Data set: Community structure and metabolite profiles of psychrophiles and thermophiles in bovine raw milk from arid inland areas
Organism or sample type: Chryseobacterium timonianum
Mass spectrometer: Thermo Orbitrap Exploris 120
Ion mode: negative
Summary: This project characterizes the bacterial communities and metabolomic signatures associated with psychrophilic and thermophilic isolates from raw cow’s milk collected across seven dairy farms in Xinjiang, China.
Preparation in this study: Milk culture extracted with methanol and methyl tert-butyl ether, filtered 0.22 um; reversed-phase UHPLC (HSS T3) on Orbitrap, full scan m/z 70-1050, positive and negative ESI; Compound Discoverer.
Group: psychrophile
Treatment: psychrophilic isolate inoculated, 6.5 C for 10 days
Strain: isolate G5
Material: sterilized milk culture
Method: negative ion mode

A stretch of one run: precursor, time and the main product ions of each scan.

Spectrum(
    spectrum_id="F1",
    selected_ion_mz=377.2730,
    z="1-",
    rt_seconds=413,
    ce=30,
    masses=[53.6500, 92.3733, 106.8112, 217.0674],
    heights=[100, 100, 97, 89]
)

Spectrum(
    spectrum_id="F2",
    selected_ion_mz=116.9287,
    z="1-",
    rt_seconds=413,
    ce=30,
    masses=[99.9259, 116.9287],
    heights=[2, 100]
)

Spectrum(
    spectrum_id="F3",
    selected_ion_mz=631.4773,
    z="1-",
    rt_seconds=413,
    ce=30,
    masses=[297.2447, 298.2474, 299.2019, 300.2052, 461.0983, 462.1011, 463.0970, 464.0970, 577.1889, 585.2999, 586.2974],
    heights=[1, 1, 100, 7, 12, 4, 9, 1, 1, 16, 2]
)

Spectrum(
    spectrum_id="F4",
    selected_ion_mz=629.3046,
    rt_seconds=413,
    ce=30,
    masses=[116.9279, 286.2368, 295.2645, 296.2705, 297.2438, 297.2809, 299.2002, 324.2414, 347.0128, 461.0141, 461.0988, 462.1002, 575.1848, 576.1862, 582.5487, 583.1764, 583.2989, 583.4193, 584.3004],
    heights=[1, 1, 3, 2, 13, 1, 1, 1, 2, 2, 55, 12, 5, 2, 1, 2, 100, 2, 21]
)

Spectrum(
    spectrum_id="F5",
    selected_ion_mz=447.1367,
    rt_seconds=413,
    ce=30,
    masses=[225.0084, 269.0342, 270.0355, 437.4859],
    heights=[7, 100, 9, 4]
)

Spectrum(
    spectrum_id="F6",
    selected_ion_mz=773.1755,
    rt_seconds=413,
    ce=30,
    masses=[116.9288, 117.9287, 152.9961, 168.0432, 171.0063, 178.8845, 196.8949, 253.2159, 267.2335, 279.2339, 281.2487, 282.2522, 283.2644, 284.2683, 309.2808, 417.2410, 491.2778, 509.2832, 640.9994],
    heights=[9, 2, 5, 2, 2, 3, 3, 1, 2, 1, 100, 4, 7, 1, 3, 1, 1, 2, 4]
)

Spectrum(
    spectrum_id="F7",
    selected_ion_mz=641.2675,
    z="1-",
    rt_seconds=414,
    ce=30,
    masses=[116.9287, 117.9287, 247.9697, 391.2318, 463.2742, 464.2758, 469.2166, 470.2132, 471.2141, 505.3214, 505.4131, 506.3261, 507.3205, 508.3200, 595.3724],
    heights=[100, 3, 3, 3, 71, 8, 4, 8, 9, 62, 4, 10, 6, 6, 4]
)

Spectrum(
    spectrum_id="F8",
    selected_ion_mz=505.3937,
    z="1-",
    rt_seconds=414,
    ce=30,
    masses=[96.9602, 505.3939],
    heights=[3, 100]
)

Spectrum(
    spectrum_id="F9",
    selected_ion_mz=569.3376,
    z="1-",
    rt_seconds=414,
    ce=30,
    masses=[93.8654, 127.1007, 201.7984, 293.0093, 391.0611, 391.1688, 391.2348, 392.1852, 392.2371, 393.2348, 394.2370, 506.3252, 507.3204, 524.3306, 525.3331],
    heights=[1, 2, 1, 1, 2, 3, 68, 1, 100, 85, 6, 4, 4, 5, 6]
)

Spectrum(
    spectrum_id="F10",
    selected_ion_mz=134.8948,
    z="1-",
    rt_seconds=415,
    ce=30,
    masses=[134.0475, 134.8661, 134.8949, 134.9160, 134.9218, 134.9394],
    heights=[1, 5, 100, 1, 1, 1]
)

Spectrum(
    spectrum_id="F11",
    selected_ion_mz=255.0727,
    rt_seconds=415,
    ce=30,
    masses=[160.9570, 211.0934],
    heights=[83, 100]
)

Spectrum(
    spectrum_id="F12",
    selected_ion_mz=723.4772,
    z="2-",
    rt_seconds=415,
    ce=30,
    masses=[152.9958, 241.2166, 242.2213, 253.2184, 255.2328, 256.2373, 269.2482, 270.2535, 277.2176, 278.2202, 279.1770, 279.2332, 280.2369, 281.2490, 283.2643, 303.2335, 381.3415, 415.2267, 416.2268, 678.6047, 705.2387, 774.8019],
    heights=[14, 6, 4, 3, 9, 5, 3, 2, 15, 3, 2, 100, 19, 5, 3, 4, 1, 5, 2, 7, 2, 2]
)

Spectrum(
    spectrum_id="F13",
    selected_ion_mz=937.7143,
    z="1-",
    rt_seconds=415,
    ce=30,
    masses=[100.9340, 116.9288, 239.2010, 255.2336, 269.2485, 279.2333, 280.2359, 281.2495, 299.2034, 505.3212, 526.1866, 527.1899, 539.1917, 540.2030, 541.2098, 542.2128, 612.2238, 613.2314, 614.2346, 627.2508, 891.5175, 892.5283],
    heights=[6, 41, 7, 6, 7, 27, 6, 8, 13, 6, 76, 15, 6, 37, 100, 23, 24, 21, 7, 8, 17, 8]
)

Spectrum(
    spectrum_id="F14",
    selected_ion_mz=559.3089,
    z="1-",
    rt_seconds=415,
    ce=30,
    masses=[167.8428, 197.0343, 227.2020, 325.9508, 391.2339],
    heights=[17, 19, 52, 15, 100]
)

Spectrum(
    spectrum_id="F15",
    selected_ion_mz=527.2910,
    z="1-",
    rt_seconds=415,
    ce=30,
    masses=[116.9289, 260.2763, 391.1691, 391.2348, 392.2375, 393.2345, 394.2372, 463.2705, 465.2570, 481.2884],
    heights=[11, 1, 4, 100, 12, 6, 5, 3, 5, 6]
)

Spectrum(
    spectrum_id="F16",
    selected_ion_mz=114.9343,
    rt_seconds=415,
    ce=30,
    masses=[97.9314, 114.9343],
    heights=[2, 100]
)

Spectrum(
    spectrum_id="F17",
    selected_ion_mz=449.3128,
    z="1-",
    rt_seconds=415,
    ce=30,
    masses=[137.8226, 269.0363, 271.0318, 391.2183],
    heights=[29, 46, 100, 50]
)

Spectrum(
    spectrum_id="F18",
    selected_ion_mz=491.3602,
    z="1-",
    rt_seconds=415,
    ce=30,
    masses=[97.9411, 173.9563, 198.1993, 235.1022, 331.2664, 395.3909, 433.2636, 434.2657],
    heights=[1, 1, 1, 1, 2, 2, 100, 12]
)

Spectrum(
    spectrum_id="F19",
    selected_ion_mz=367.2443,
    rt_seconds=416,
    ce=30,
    masses=[87.0091, 299.2050, 309.1044, 342.3542, 349.1685],
    heights=[65, 11, 16, 11, 100]
)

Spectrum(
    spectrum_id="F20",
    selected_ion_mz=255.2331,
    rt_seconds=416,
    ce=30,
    masses=[165.8044, 255.2332],
    heights=[2, 100]
)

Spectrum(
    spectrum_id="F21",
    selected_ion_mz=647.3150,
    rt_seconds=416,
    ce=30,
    masses=[78.9592, 96.9606, 96.9699, 152.9960, 241.2164, 255.2332, 256.2368, 269.2503, 346.9202, 388.9676, 389.9691, 391.2259, 409.2364, 461.0088, 462.0093, 469.2123, 470.2166, 503.0566, 583.3018, 584.3038, 628.5239, 629.5253],
    heights=[12, 1, 2, 32, 7, 100, 4, 3, 9, 21, 2, 8, 6, 5, 2, 30, 3, 2, 12, 2, 33, 13]
)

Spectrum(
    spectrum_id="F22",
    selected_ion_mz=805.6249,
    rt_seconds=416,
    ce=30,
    masses=[224.0701, 253.2185, 255.2333, 256.2371, 281.2490, 281.2884, 282.2523, 283.2654, 391.2352, 503.0539, 627.5222, 628.5251, 741.6097, 759.6207, 760.6261],
    heights=[1, 1, 16, 5, 29, 1, 12, 5, 1, 1, 100, 18, 2, 5, 1]
)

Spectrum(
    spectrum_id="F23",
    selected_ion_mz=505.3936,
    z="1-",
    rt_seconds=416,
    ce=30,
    masses=[96.9600, 98.9559, 148.8857, 296.2150, 461.0996, 462.0984],
    heights=[36, 7, 7, 6, 100, 27]
)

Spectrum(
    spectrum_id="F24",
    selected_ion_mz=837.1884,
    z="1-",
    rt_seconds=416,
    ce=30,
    masses=[116.9287, 117.9291, 152.9960, 241.0123, 255.2332, 269.2489, 281.2477, 282.2520, 283.2639, 284.2679, 405.2396, 491.0865, 511.0924, 531.1000, 551.1075, 611.1266, 722.2436, 723.2454, 747.4564, 786.6573, 818.3162, 819.3199],
    heights=[100, 10, 20, 27, 19, 24, 17, 15, 28, 13, 11, 10, 13, 12, 12, 10, 24, 20, 17, 16, 14, 15]
)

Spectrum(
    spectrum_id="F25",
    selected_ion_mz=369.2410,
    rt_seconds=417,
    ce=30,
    masses=[127.9297, 168.9900, 200.8430, 209.0685, 323.1538, 323.3320],
    heights=[13, 21, 15, 22, 45, 100]
)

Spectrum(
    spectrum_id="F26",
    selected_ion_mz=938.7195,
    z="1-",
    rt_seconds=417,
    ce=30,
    masses=[116.9285, 255.2337, 279.2321, 280.2362, 283.2655, 526.1874, 527.1923, 528.1912, 540.2005, 541.2072, 542.2104, 543.2097, 613.2308, 614.2307, 728.1819, 892.5378],
    heights=[85, 11, 16, 14, 20, 32, 63, 16, 33, 93, 100, 15, 39, 25, 14, 32]
)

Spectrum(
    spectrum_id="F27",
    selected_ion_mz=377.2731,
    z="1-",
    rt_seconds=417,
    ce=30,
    masses=[51.2956, 52.4646, 64.6872, 127.0698, 131.2402],
    heights=[82, 76, 93, 95, 100]
)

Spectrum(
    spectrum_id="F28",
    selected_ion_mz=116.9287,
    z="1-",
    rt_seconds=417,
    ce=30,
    masses=[99.9259, 116.9288],
    heights=[2, 100]
)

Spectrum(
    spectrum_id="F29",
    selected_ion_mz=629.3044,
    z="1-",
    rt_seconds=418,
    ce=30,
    masses=[78.9594, 96.9606, 269.8598, 293.7245, 297.2449, 323.7272, 329.0021, 451.1989, 461.0985, 462.0977, 575.1882, 583.2128, 583.2990, 584.3002],
    heights=[1, 2, 1, 1, 14, 1, 2, 2, 48, 9, 4, 2, 100, 20]
)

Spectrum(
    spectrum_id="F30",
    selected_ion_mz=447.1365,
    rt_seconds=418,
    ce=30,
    masses=[94.0597, 124.0029, 225.0081, 269.0341, 270.0360, 303.9785, 359.8605, 398.9568],
    heights=[5, 4, 5, 100, 8, 4, 5, 6]
)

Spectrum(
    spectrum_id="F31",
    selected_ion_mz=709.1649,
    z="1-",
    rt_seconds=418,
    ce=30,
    masses=[152.9962, 241.2171, 242.2200, 253.2176, 255.2332, 256.2372, 274.8806, 277.2172, 279.2322, 281.2474, 388.9684, 390.9593, 392.2358, 438.3704, 443.0919, 512.1685, 513.1752, 541.2505, 583.2986, 651.3439, 663.5044],
    heights=[31, 45, 33, 42, 42, 26, 21, 27, 68, 31, 54, 20, 18, 33, 24, 19, 22, 100, 72, 46, 30]
)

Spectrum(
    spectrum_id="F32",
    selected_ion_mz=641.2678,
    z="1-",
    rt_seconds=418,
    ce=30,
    masses=[85.9228, 96.9604, 99.9259, 116.9288, 117.9292, 391.2358, 463.2741, 464.2772, 470.2155, 471.2127, 473.2016, 505.3213, 506.3232, 507.3204, 508.3222, 558.4728, 584.3045, 595.3663],
    heights=[2, 3, 5, 100, 6, 4, 69, 6, 8, 7, 2, 53, 9, 4, 7, 3, 3, 3]
)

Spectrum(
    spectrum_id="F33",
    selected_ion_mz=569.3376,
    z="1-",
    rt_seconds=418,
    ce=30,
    masses=[80.9655, 391.2349, 392.1850, 392.2370, 393.2345, 394.2377, 506.3277, 507.3217, 524.3323, 525.3323, 553.2657],
    heights=[2, 60, 1, 100, 85, 6, 3, 5, 3, 6, 1]
)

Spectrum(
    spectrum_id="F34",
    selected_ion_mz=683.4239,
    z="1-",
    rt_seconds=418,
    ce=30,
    masses=[116.9288, 152.9959, 255.2344, 267.2334, 284.2590, 337.3488, 338.3537, 382.3710, 383.3522, 384.3577, 391.2331, 394.3683, 408.3873, 426.3949, 427.3963, 438.3952, 439.3987, 505.3210, 506.3236, 637.4163, 664.6232],
    heights=[2, 1, 4, 4, 2, 6, 1, 4, 11, 4, 2, 1, 1, 9, 2, 5, 2, 100, 14, 2, 1]
)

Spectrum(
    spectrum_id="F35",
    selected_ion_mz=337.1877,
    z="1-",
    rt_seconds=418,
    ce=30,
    masses=[59.7109, 75.6135, 101.1697, 107.6940, 216.3083, 291.1833],
    heights=[26, 24, 22, 24, 25, 100]
)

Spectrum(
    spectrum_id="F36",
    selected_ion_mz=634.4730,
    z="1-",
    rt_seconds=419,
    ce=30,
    masses=[241.2164, 255.2324, 350.2383, 464.1008, 503.0528, 634.4728],
    heights=[1, 1, 1, 1, 3, 100]
)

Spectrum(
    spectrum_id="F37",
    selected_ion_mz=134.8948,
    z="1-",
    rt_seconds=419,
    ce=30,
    masses=[134.0478, 134.8661, 134.8949, 134.9159, 134.9217, 134.9394],
    heights=[1, 5, 100, 1, 1, 1]
)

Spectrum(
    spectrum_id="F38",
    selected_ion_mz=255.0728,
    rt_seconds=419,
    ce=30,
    masses=[74.9160, 205.7839],
    heights=[97, 100]
)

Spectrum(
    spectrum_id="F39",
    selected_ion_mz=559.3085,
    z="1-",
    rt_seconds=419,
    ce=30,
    masses=[148.9237, 227.2019, 391.2330],
    heights=[23, 31, 100]
)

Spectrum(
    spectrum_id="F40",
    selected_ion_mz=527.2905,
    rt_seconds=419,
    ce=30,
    masses=[79.9652, 116.9288, 391.1689, 391.2346, 392.2361, 393.2353, 394.2376, 463.2732, 465.2580, 481.2880],
    heights=[1, 15, 4, 100, 14, 4, 7, 3, 5, 6]
)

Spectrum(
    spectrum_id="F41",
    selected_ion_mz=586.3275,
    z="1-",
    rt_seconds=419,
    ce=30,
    masses=[61.9884, 141.1203, 159.0850, 159.8070, 255.2330, 419.0501, 461.1016, 541.2493, 568.2960],
    heights=[100, 4, 8, 4, 22, 23, 9, 21, 4]
)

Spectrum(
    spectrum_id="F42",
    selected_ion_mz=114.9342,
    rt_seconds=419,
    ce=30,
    masses=[97.9314, 114.9343],
    heights=[2, 100]
)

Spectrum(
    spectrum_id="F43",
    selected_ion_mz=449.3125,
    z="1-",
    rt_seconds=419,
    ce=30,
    masses=[112.8499, 270.0358, 271.0331, 391.2177],
    heights=[41, 51, 93, 100]
)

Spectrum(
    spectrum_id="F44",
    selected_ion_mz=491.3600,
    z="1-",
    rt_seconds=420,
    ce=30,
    masses=[331.2673, 433.2637, 434.2658, 445.3529],
    heights=[1, 100, 11, 1]
)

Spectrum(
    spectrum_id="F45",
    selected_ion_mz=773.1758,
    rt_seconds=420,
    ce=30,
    masses=[116.9287, 117.9287, 152.9960, 168.0436, 171.0064, 178.8843, 196.8953, 253.2179, 281.2488, 282.2507, 283.2639, 309.2793, 417.2433, 491.2821, 509.2870, 640.9995],
    heights=[8, 2, 5, 1, 2, 2, 3, 1, 100, 3, 4, 1, 1, 2, 2, 3]
)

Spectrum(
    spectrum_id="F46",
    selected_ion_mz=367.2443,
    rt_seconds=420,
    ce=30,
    masses=[64.0178, 121.0719, 200.7702, 255.2318, 285.9924, 291.9579, 307.3005, 349.1700],
    heights=[49, 50, 41, 62, 46, 47, 46, 100]
)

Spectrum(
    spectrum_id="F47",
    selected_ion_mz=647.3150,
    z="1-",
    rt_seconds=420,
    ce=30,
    masses=[78.9592, 96.9698, 116.9284, 152.9961, 241.2179, 255.2333, 256.2379, 269.2505, 346.9206, 357.0073, 366.9990, 388.9680, 389.9669, 391.2238, 409.2380, 461.0044, 469.2118, 470.2181, 583.2986, 584.3031, 628.5247, 629.5282],
    heights=[14, 2, 2, 32, 6, 100, 4, 4, 11, 2, 2, 24, 3, 8, 5, 8, 30, 4, 19, 3, 35, 14]
)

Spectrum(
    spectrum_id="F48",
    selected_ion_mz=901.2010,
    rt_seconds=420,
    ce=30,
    masses=[96.9601, 100.0835, 114.9344, 116.9289, 117.9279, 185.0879, 241.2165, 255.2328, 269.2489, 455.0658, 495.0845, 495.3151, 575.1078, 595.1115, 615.1237, 645.5296, 655.1254, 675.1320, 749.4543, 750.4534, 751.4596, 842.5289],
    heights=[8, 8, 34, 100, 9, 6, 8, 31, 9, 7, 7, 6, 12, 17, 8, 12, 8, 9, 16, 44, 7, 10]
)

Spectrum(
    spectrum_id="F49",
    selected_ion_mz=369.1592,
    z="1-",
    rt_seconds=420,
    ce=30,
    masses=[79.0335, 84.9502, 127.9806, 168.9894, 209.0672, 323.1529, 323.3320, 324.3409],
    heights=[8, 7, 7, 40, 13, 25, 100, 8]
)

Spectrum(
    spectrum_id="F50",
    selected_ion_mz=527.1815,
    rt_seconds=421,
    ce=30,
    masses=[116.9290, 365.1262, 391.2346, 392.2386, 393.2351, 394.2377, 395.7480, 433.2635, 463.2767, 465.2560, 481.2831],
    heights=[15, 2, 100, 14, 6, 7, 1, 2, 4, 5, 7]
)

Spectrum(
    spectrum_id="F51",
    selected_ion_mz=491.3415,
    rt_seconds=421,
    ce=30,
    masses=[331.2687, 348.2138, 433.2637, 434.2670, 445.3568],
    heights=[2, 1, 100, 12, 2]
)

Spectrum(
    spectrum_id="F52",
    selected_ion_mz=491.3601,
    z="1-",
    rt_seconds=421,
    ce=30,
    masses=[283.2624, 433.2617, 434.2672, 435.2631, 436.2639, 472.0227],
    heights=[6, 6, 42, 100, 10, 5]
)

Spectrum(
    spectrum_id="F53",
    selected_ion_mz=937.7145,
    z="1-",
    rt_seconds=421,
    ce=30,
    masses=[100.9341, 116.9287, 255.2319, 269.2477, 270.2518, 279.2340, 280.2372, 526.1865, 527.1902, 540.2003, 541.2090, 542.2111, 612.2233, 613.2280, 614.2396, 627.2529, 767.4808, 891.5317, 892.5401],
    heights=[8, 55, 6, 7, 6, 24, 7, 72, 14, 38, 100, 28, 37, 23, 6, 8, 9, 18, 7]
)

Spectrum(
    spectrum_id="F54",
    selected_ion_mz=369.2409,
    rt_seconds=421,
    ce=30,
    masses=[128.8941, 168.9897, 323.1533, 323.3329, 357.1920],
    heights=[11, 31, 22, 100, 13]
)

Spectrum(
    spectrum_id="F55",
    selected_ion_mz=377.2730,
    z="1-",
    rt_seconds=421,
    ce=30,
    masses=[52.6359, 112.7953, 131.9130, 144.0018],
    heights=[100, 83, 85, 87]
)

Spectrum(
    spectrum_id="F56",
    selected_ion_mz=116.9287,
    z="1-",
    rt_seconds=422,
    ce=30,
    masses=[99.9259, 116.9288],
    heights=[2, 100]
)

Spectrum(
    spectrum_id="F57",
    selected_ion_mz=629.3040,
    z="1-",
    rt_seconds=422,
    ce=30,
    masses=[116.9288, 297.2440, 329.0041, 461.0140, 461.0982, 461.1848, 462.1009, 565.2844, 575.1855, 576.1862, 582.5537, 583.2118, 583.2987, 583.4197, 584.3017],
    heights=[1, 4, 1, 2, 50, 1, 10, 1, 3, 1, 2, 2, 100, 2, 22]
)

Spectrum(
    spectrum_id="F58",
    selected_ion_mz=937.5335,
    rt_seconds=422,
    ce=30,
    masses=[116.9288, 239.2023, 240.2055, 253.2183, 255.2313, 269.2486, 279.2332, 281.2489, 283.2641, 526.1861, 527.1902, 536.2047, 540.2012, 541.2090, 541.3062, 542.2158, 612.2254, 613.2340, 627.2545, 749.4625, 891.5385, 937.5272],
    heights=[51, 14, 9, 7, 7, 9, 31, 15, 7, 70, 16, 6, 37, 100, 7, 13, 25, 16, 8, 7, 17, 30]
)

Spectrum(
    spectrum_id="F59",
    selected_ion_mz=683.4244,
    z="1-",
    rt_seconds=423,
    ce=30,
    masses=[116.9290, 152.9960, 255.2328, 267.2339, 269.2468, 279.2333, 316.2844, 337.3491, 338.3512, 378.3741, 382.3688, 383.3537, 384.3582, 391.2341, 408.3879, 426.3946, 427.3996, 438.3954, 439.3995, 505.3211, 506.3228, 637.4156],
    heights=[1, 1, 4, 4, 1, 1, 1, 5, 2, 1, 3, 12, 4, 1, 2, 9, 2, 7, 2, 100, 15, 2]
)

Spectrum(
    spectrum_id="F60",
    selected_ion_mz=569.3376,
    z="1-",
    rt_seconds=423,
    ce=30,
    masses=[80.9656, 205.7834, 206.0493, 239.2018, 327.1707, 391.2349, 392.1846, 392.2369, 393.2345, 394.2361, 506.3242, 507.3199, 524.3362, 525.3350],
    heights=[2, 1, 1, 1, 1, 61, 1, 100, 93, 7, 3, 5, 3, 6]
)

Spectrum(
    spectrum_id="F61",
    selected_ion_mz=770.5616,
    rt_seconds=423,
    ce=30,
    masses=[99.9262, 114.9347, 116.9287, 117.9292, 152.9960, 168.0433, 178.8846, 196.8958, 279.2329, 280.2370, 281.2480, 283.2652, 353.3434, 354.3454, 355.3492, 437.4381, 454.1646, 506.0493, 511.1707, 512.1718, 706.5018, 724.6818],
    heights=[3, 2, 100, 3, 5, 2, 5, 5, 17, 3, 6, 3, 8, 5, 2, 2, 3, 2, 4, 3, 4, 4]
)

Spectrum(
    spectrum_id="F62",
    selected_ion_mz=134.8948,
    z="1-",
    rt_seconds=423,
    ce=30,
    masses=[134.0476, 134.8661, 134.8949, 134.9161, 134.9214, 134.9396],
    heights=[1, 5, 100, 1, 1, 1]
)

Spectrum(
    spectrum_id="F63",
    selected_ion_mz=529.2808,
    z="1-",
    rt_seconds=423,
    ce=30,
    masses=[116.9289, 242.8373, 246.2336, 326.1146, 391.2331, 392.2359, 393.2354, 511.1679, 512.1656],
    heights=[12, 12, 7, 7, 39, 68, 48, 100, 11]
)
